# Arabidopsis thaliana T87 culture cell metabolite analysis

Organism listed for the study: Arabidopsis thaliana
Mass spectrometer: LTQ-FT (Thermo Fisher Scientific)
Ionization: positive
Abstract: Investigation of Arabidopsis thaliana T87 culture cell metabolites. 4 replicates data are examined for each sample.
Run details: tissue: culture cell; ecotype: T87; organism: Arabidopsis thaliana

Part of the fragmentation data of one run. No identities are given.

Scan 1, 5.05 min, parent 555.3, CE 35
442.8 100

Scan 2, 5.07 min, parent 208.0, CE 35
166.8 100
151.1 5

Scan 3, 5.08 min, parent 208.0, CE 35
166.8 100
151.2 7
133.0 5

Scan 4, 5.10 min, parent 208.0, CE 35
166.8 100
151.1 9
133.0 5

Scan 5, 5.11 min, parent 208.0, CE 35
166.8 100
151.1 16
133.1 8
89.0 4
145.1 4

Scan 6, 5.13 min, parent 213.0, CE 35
166.9 100
171.9 10

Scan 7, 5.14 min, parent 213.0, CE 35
166.8 100
172.0 11
171.2 4

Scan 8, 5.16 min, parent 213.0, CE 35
166.8 100
171.9 11
171.1 4

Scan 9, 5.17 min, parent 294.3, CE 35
249.0 100
250.0 8

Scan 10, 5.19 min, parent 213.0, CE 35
166.8 100
171.9 11
171.1 4

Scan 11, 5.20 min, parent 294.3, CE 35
249.0 100
250.1 10

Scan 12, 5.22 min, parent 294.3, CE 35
249.0 100
250.1 10
